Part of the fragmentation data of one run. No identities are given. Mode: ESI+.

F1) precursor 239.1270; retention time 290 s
peakList = [(112.9977, 17), (115.0144, 23), (125.0605, 16), (133.0218, 31), (133.0579, 16), (134.0658, 51), (145.0771, 37), (151.0338, 31), (154.0814, 80), (169.0419, 12), (174.0962, 100), (191.0642, 41), (203.1178, 43), (209.0759, 36)]

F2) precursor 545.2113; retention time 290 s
peakList = [(355.2666, 96), (397.3140, 52), (409.1874, 27), (411.2238, 44), (411.2892, 21), (415.3223, 26), (429.2358, 46), (429.3043, 79), (447.2447, 61), (465.2523, 23), (527.1998, 100), (528.2062, 31), (543.3256, 66), (545.2109, 50)]

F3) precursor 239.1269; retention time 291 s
peakList = [(112.9982, 23), (115.0109, 14), (125.0614, 17), (133.0240, 36), (133.0604, 13), (134.0653, 40), (145.0772, 15), (149.0185, 23), (151.0352, 24), (154.0810, 100), (174.0959, 78), (191.0640, 38), (203.1177, 23), (209.0757, 21)]

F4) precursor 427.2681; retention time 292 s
peakList = [(145.1044, 7), (146.0332, 5), (147.0501, 9), (157.1086, 5), (211.1512, 6), (335.2362, 5), (353.2513, 16), (354.2535, 6), (355.2663, 16), (371.2178, 7), (371.2609, 10), (373.2785, 5), (425.2411, 7), (427.2701, 100)]

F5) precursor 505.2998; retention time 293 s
peakList = [(355.2663, 5), (373.2758, 2), (433.2793, 60), (434.2833, 17), (435.2824, 2), (503.3317, 3), (505.3008, 100)]

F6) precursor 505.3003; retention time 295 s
peakList = [(355.2666, 4), (433.2803, 59), (434.2829, 13), (435.2857, 2), (447.2946, 2), (502.3215, 1), (503.3007, 3), (505.3006, 100)]

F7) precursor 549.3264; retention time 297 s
peakList = [(381.3173, 3), (399.3298, 2), (417.3391, 1), (430.2996, 1), (455.3154, 2), (473.3245, 1), (477.3054, 34), (478.3093, 10), (479.3117, 2), (529.3497, 1), (546.3117, 1), (546.3495, 2), (547.3619, 10), (549.3267, 100)]

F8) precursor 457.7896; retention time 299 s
peakList = [(131.0757, 5), (147.1229, 4), (149.1020, 14), (150.1075, 4), (159.1218, 6), (161.1388, 7), (171.1235, 4), (355.2667, 13), (389.2537, 100), (390.2552, 12), (429.2352, 4), (431.2664, 9), (445.2047, 6), (447.2444, 6)]

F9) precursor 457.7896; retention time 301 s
peakList = [(121.1062, 5), (131.0765, 7), (133.1072, 4), (147.1228, 6), (149.1034, 18), (149.1389, 4), (159.1232, 12), (161.1389, 5), (355.2672, 11), (389.2546, 100), (390.2567, 9), (429.2349, 8), (431.2689, 9), (447.2428, 13)]

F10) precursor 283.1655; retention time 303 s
peakList = [(105.0764, 14), (131.0916, 12), (145.1085, 16), (159.1226, 22), (187.1111, 17), (196.1001, 13), (197.1107, 13), (200.1195, 22), (206.1186, 51), (215.1251, 69), (224.1300, 100), (233.1346, 28), (269.1098, 14), (271.1248, 15)]

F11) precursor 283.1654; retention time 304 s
peakList = [(93.0769, 11), (105.0764, 19), (145.1078, 16), (159.1223, 21), (161.1376, 13), (187.1113, 18), (197.1142, 13), (200.1191, 21), (206.1187, 48), (215.1248, 69), (224.1298, 100), (233.1362, 32), (269.1094, 14), (271.1244, 14)]

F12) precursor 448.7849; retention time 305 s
peakList = [(133.1067, 10), (145.1067, 16), (147.1228, 14), (159.1225, 21), (161.1376, 18), (355.2655, 39), (356.2699, 12), (411.2226, 20), (429.2340, 42), (430.2350, 9), (445.2303, 13), (446.2327, 11), (446.4030, 19), (447.2431, 100)]

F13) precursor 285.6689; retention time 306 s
peakList = [(105.0770, 16), (119.0919, 14), (147.1230, 12), (159.1224, 15), (187.1115, 12), (196.1010, 11), (197.1135, 13), (200.1189, 17), (206.1193, 40), (215.1247, 74), (224.1296, 100), (233.1347, 31), (269.1115, 12), (271.1252, 11)]

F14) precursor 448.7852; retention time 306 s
peakList = [(145.1084, 16), (147.1219, 22), (159.1221, 26), (161.1379, 19), (213.1690, 12), (337.2562, 13), (355.2684, 43), (356.2676, 21), (411.2238, 24), (429.2329, 46), (430.2377, 13), (445.2289, 25), (446.2336, 13), (447.2442, 100)]

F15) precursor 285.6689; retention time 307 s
peakList = [(105.0758, 12), (145.1072, 11), (147.1230, 12), (159.1220, 19), (196.0993, 19), (197.1138, 13), (200.1186, 15), (206.1192, 39), (215.1245, 77), (223.1208, 13), (224.1293, 100), (232.1274, 13), (233.1346, 33), (271.1255, 11)]

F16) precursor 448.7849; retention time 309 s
peakList = [(124.0814, 8), (133.1073, 7), (147.1239, 9), (159.1227, 14), (161.1381, 8), (355.2658, 35), (356.2704, 8), (411.2220, 9), (429.2330, 26), (430.2347, 8), (445.2276, 22), (446.2346, 8), (446.2713, 8), (447.2447, 100)]

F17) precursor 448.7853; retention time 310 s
peakList = [(124.0817, 23), (140.1133, 18), (147.1227, 8), (159.1238, 15), (161.1376, 8), (253.1945, 10), (355.2666, 39), (356.2695, 11), (411.2238, 12), (429.2358, 33), (430.2375, 10), (445.2297, 11), (446.2722, 13), (447.2447, 100)]

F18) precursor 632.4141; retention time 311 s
peakList = [(159.1230, 8), (337.2560, 9), (355.2666, 68), (356.2702, 18), (373.2762, 19), (374.2814, 6), (410.2635, 8), (429.2347, 14), (447.2445, 39), (448.2504, 9), (465.2547, 25), (466.2589, 7), (483.2640, 9), (632.4152, 100)]

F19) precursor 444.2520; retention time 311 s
peakList = [(122.0662, 23), (124.0822, 20), (138.0973, 100), (139.1001, 11), (140.1126, 23), (207.1539, 18), (235.1476, 9), (251.1797, 49), (252.1832, 8), (253.1972, 7), (279.1732, 8), (355.2665, 10), (429.2352, 10), (444.2511, 20)]

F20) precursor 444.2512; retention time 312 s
peakList = [(122.0662, 18), (124.0823, 18), (138.0968, 100), (139.1008, 11), (140.1129, 23), (147.1224, 6), (207.1525, 17), (251.1795, 49), (252.1821, 7), (253.1950, 6), (279.1743, 7), (355.2642, 10), (429.2371, 9), (444.2509, 19)]

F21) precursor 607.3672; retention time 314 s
peakList = [(166.0919, 2), (180.1076, 1), (289.1580, 2), (301.1591, 2), (347.1684, 1), (467.2513, 2), (468.2155, 2), (485.2554, 3), (535.3483, 23), (536.3502, 7), (537.3540, 1), (605.3304, 2), (605.3757, 1), (607.3676, 100)]

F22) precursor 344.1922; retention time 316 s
peakList = [(81.0775, 9), (91.0608, 11), (95.0936, 17), (154.1662, 8), (155.1498, 10), (187.0417, 10), (222.1896, 32), (239.1514, 100), (240.1532, 9), (240.2043, 11), (280.1740, 8), (284.1688, 7), (319.2150, 8), (344.1927, 7)]

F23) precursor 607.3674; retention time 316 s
peakList = [(166.0914, 2), (276.0047, 1), (289.1596, 2), (355.2674, 1), (467.2462, 3), (485.2608, 2), (487.2723, 2), (535.3457, 18), (536.3501, 6), (549.3659, 1), (585.2407, 1), (604.3642, 2), (605.3317, 2), (607.3679, 100)]

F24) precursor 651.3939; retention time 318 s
peakList = [(126.0289, 2), (266.1105, 3), (301.1628, 2), (337.2365, 3), (353.2502, 2), (355.2614, 2), (567.2278, 1), (579.3720, 15), (580.3751, 4), (585.2355, 1), (631.3959, 2), (632.4084, 2), (649.3646, 2), (651.3934, 100)]

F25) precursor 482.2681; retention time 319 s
peakList = [(158.1022, 5), (160.0819, 2), (169.1387, 3), (176.1124, 13), (188.1480, 5), (289.1947, 12), (290.1960, 3), (317.1828, 19), (318.1843, 2), (335.1931, 100), (336.1965, 17), (337.1981, 3), (353.2036, 74), (354.2063, 13)]

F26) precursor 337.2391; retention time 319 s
peakList = [(91.0637, 7), (109.1086, 6), (123.0491, 10), (128.9917, 9), (133.1065, 6), (147.0045, 9), (149.0662, 5), (149.1038, 5), (163.0823, 9), (208.0662, 5), (269.1109, 5), (317.1819, 25), (335.1930, 100), (337.2411, 8)]

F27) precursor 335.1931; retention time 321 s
peakList = [(105.0779, 7), (109.1062, 6), (133.1077, 8), (135.0867, 6), (137.0679, 6), (147.0026, 8), (165.0966, 7), (171.1217, 6), (208.0666, 6), (296.1323, 5), (317.1828, 22), (318.1838, 6), (333.1784, 9), (335.1923, 100)]

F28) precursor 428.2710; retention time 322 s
peakList = [(85.0358, 18), (133.1074, 10), (145.1074, 10), (147.1225, 13), (159.1222, 11), (161.1378, 12), (213.1680, 10), (247.1746, 11), (261.1892, 9), (287.2264, 11), (355.2666, 100), (356.2709, 27), (373.2774, 26), (411.2235, 12)]

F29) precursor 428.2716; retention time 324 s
peakList = [(85.0360, 24), (121.1076, 8), (144.1087, 9), (145.1078, 8), (147.1221, 8), (159.1222, 12), (213.1693, 8), (245.1581, 8), (287.2253, 16), (325.2408, 9), (355.2667, 100), (356.2709, 22), (373.2757, 15), (411.2214, 13)]

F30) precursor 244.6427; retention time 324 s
peakList = [(81.0776, 30), (91.0615, 26), (97.9743, 34), (105.0774, 47), (107.0926, 48), (129.0767, 29), (131.0916, 46), (169.0749, 27), (170.0834, 40), (183.0919, 34), (203.1057, 32), (206.1187, 48), (215.1244, 35), (224.1297, 100)]

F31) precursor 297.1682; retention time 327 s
peakList = [(95.0929, 17), (115.0126, 14), (123.0502, 100), (134.0656, 22), (145.0773, 14), (153.0741, 28), (154.0814, 77), (174.0971, 73), (183.1020, 17), (191.0626, 15), (203.1158, 88), (232.1370, 34), (249.1016, 14), (280.2689, 23)]

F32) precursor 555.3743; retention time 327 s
peakList = [(85.0355, 11), (103.0823, 24), (117.0970, 11), (120.0875, 9), (131.0766, 100), (132.0795, 9), (166.0919, 10), (274.1130, 8), (277.0934, 26), (333.2079, 13), (455.3159, 41), (456.3177, 14), (457.3283, 10), (553.2488, 14)]

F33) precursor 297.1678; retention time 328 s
peakList = [(123.0502, 100), (124.0543, 11), (133.0227, 7), (134.0649, 10), (137.0670, 6), (145.0761, 6), (153.0731, 7), (154.0807, 19), (163.0822, 7), (174.0964, 33), (191.0649, 6), (203.1159, 35), (209.0742, 9), (232.1372, 11)]

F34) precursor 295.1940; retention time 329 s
peakList = [(123.0501, 100), (124.0546, 10), (134.0658, 5), (137.0658, 4), (145.0757, 5), (149.0647, 4), (153.0748, 7), (154.0804, 11), (163.0823, 7), (174.0960, 18), (191.0651, 5), (203.1171, 20), (232.1384, 7), (249.1887, 5)]

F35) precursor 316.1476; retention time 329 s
peakList = [(120.0857, 8), (121.0953, 14), (124.0820, 13), (178.0597, 8), (180.1068, 100), (181.1108, 10), (196.0699, 7), (204.0371, 16), (206.0522, 10), (222.0482, 35), (224.0659, 12), (240.0597, 34), (242.0738, 16), (258.0693, 22)]

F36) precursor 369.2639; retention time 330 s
peakList = [(81.0772, 4), (95.0924, 4), (107.0919, 5), (119.0923, 5), (121.1087, 5), (133.1070, 4), (145.1067, 6), (147.1212, 5), (159.1226, 7), (161.1375, 6), (213.1693, 4), (355.2661, 19), (367.2517, 7), (369.2641, 100)]

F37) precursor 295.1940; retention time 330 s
peakList = [(91.0624, 5), (115.0143, 5), (123.0502, 100), (124.0551, 6), (134.0664, 5), (137.0669, 8), (154.0807, 13), (160.0645, 5), (163.0818, 5), (174.0962, 22), (191.0656, 7), (203.1168, 28), (249.1065, 5), (277.1816, 5)]

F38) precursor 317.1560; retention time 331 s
peakList = [(120.0860, 6), (124.0825, 12), (138.0963, 10), (180.1065, 100), (181.1121, 8), (196.0697, 6), (204.0379, 7), (206.0539, 12), (214.0794, 7), (222.0481, 22), (224.0647, 18), (240.0575, 37), (242.0727, 16), (258.0693, 13)]

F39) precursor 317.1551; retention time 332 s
peakList = [(95.0925, 7), (120.0867, 6), (121.0955, 7), (124.0814, 11), (180.1074, 100), (181.1109, 13), (196.0696, 7), (204.0384, 10), (206.0548, 10), (222.0489, 24), (224.0643, 16), (240.0587, 30), (242.0757, 16), (258.0677, 15)]

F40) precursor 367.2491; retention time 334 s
peakList = [(95.0914, 5), (129.0763, 5), (135.0849, 5), (159.1212, 6), (275.1326, 5), (330.2831, 5), (335.1902, 5), (335.3203, 5), (365.2361, 10), (365.2701, 26), (367.2495, 100)]

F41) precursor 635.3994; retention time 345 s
peakList = [(337.2388, 1), (536.2366, 1), (563.3777, 19), (564.3807, 7), (565.3828, 1), (635.3987, 100)]

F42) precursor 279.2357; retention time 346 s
peakList = [(81.0771, 46), (93.0765, 32), (95.0930, 45), (105.0768, 38), (107.0919, 41), (109.1082, 42), (119.0924, 34), (135.1229, 29), (147.1225, 34), (161.1391, 31), (170.0832, 33), (225.1374, 100), (257.1103, 28), (271.1244, 33)]

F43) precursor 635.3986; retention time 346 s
peakList = [(536.2367, 1), (563.3781, 23), (564.3815, 7), (565.3831, 1), (635.3988, 100)]

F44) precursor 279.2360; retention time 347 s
peakList = [(93.0771, 36), (95.0925, 46), (105.0766, 38), (107.0919, 52), (109.1077, 36), (121.1080, 32), (133.1071, 31), (147.1222, 39), (170.0840, 47), (177.0913, 39), (224.1300, 100), (225.1365, 86), (233.1356, 42), (271.1257, 47)]

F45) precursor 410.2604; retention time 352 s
peakList = [(133.1084, 25), (145.1070, 38), (147.1227, 33), (149.1382, 21), (159.1207, 21), (215.1836, 30), (309.2617, 100), (310.2652, 22), (337.2550, 25), (355.2668, 100), (356.2698, 28), (373.2766, 21), (392.2456, 33), (401.2551, 24)]

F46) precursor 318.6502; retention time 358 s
peakList = [(133.1067, 27), (145.1071, 21), (147.1243, 14), (159.1228, 17), (202.0230, 14), (204.0018, 37), (210.0493, 19), (222.0128, 70), (238.0424, 31), (240.0204, 20), (246.0129, 19), (256.0525, 27), (264.0229, 49), (282.0324, 100)]

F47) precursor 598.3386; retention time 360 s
peakList = [(126.0280, 9), (146.0663, 53), (162.0605, 100), (163.0657, 14), (190.0549, 66), (208.0654, 91), (209.0712, 11), (297.1273, 8), (311.1441, 9), (337.2556, 24), (355.2660, 84), (356.2688, 27), (462.2689, 42), (463.2741, 12)]

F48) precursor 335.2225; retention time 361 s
peakList = [(105.0779, 6), (109.1056, 9), (123.0847, 8), (135.0833, 6), (145.1061, 6), (151.0809, 100), (152.0827, 14), (191.1122, 8), (192.1169, 6), (205.1273, 6), (253.0786, 5), (317.1892, 8), (335.2205, 61)]

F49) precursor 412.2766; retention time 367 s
peakList = [(95.0927, 11), (107.0911, 8), (121.1081, 9), (135.1225, 13), (147.1221, 11), (149.1382, 11), (161.1378, 13), (175.1549, 11), (215.1846, 13), (247.1748, 12), (261.1874, 9), (357.2822, 100), (358.2854, 20), (395.2298, 12)]

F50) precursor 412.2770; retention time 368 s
peakList = [(107.0925, 11), (121.1071, 9), (133.1076, 10), (135.1235, 14), (147.1213, 10), (149.1382, 10), (161.1380, 15), (163.1543, 9), (215.1842, 12), (247.1738, 13), (261.1893, 9), (357.2822, 100), (358.2851, 23), (395.2267, 10)]

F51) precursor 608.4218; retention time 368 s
peakList = [(247.1730, 4), (339.2718, 4), (357.2821, 100), (358.2853, 30), (359.2885, 4), (431.2492, 18), (432.2532, 4), (447.2440, 17), (448.2477, 5), (449.2596, 42), (450.2628, 12), (465.2557, 4), (467.2702, 19), (468.2735, 6)]

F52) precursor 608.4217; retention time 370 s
peakList = [(339.2714, 5), (357.2823, 100), (358.2855, 27), (411.2689, 5), (429.2342, 5), (431.2500, 14), (432.2527, 4), (447.2449, 24), (448.2471, 5), (449.2599, 36), (450.2633, 11), (465.2534, 7), (467.2699, 16), (468.2748, 5)]

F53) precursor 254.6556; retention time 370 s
peakList = [(93.0772, 45), (95.0928, 46), (105.0765, 53), (107.0924, 56), (119.0923, 42), (133.1069, 42), (147.1229, 51), (170.0827, 47), (184.0981, 44), (199.0693, 47), (203.0642, 43), (207.0582, 47), (217.0790, 52), (225.1369, 100)]

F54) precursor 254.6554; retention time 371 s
peakList = [(81.0774, 65), (93.0758, 57), (95.0922, 86), (105.0769, 76), (107.0924, 89), (109.1071, 59), (133.1079, 59), (147.1223, 66), (149.1384, 52), (170.0846, 81), (203.0645, 71), (207.0590, 75), (217.0795, 97), (225.1373, 100)]

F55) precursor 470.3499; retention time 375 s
peakList = [(85.0362, 45), (119.0926, 17), (121.1077, 19), (135.1232, 18), (144.1095, 16), (159.1238, 17), (161.1370, 17), (277.2198, 38), (413.2352, 16), (431.2509, 18), (447.2404, 18), (449.2540, 21), (467.3135, 21), (470.3505, 100)]

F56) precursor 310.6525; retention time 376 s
peakList = [(123.0498, 28), (145.1067, 12), (159.1212, 11), (202.0231, 20), (204.0387, 18), (220.0321, 29), (222.0484, 22), (230.0158, 15), (238.0424, 47), (240.0585, 30), (248.0273, 47), (266.0370, 100), (267.0399, 12), (284.0482, 14)]

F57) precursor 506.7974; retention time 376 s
peakList = [(159.1227, 12), (230.0173, 16), (248.0280, 41), (266.0375, 100), (267.0412, 13), (355.2664, 91), (356.2714, 31), (357.2814, 52), (358.2848, 17), (411.2223, 11), (429.2329, 15), (431.2501, 11), (447.2450, 17), (449.2585, 26)]

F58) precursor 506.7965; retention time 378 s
peakList = [(131.0765, 16), (135.1218, 17), (147.1223, 17), (248.0288, 45), (266.0369, 100), (284.0477, 16), (355.2672, 100), (356.2698, 35), (357.2832, 48), (358.2858, 18), (447.2449, 27), (449.2566, 36), (504.3761, 25), (505.2900, 27)]

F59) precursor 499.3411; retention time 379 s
peakList = [(209.1193, 2), (333.2430, 7), (357.2827, 2), (433.2786, 2), (461.2928, 17), (461.7979, 7), (462.2982, 2), (479.3174, 4), (496.3094, 2), (497.3146, 72), (497.8064, 22), (499.3414, 100)]

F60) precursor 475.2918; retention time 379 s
peakList = [(149.1019, 24), (189.1328, 13), (201.1015, 8), (413.2389, 17), (431.2472, 36), (432.2508, 8), (439.2809, 34), (439.7810, 13), (447.2393, 10), (449.2604, 44), (450.2661, 15), (467.2701, 23), (473.3290, 14), (475.2910, 100)]

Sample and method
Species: Mus musculus
Acquired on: impact
Study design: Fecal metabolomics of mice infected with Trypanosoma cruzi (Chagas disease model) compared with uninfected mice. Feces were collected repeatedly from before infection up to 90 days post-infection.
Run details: treatment: Trypanosoma cruzi infection (CL+Luc); material: feces; extract: 50% methanol; time: day 35 post-infection; latitude and longitude as deposited: 32.84 N, 117.26 W; health: Chagas disease (infected); method: LC-MS C18 positive ESI, maXis Impact; infection phase: post
Tags: Chagas, fecal, Trypanosoma cruzi
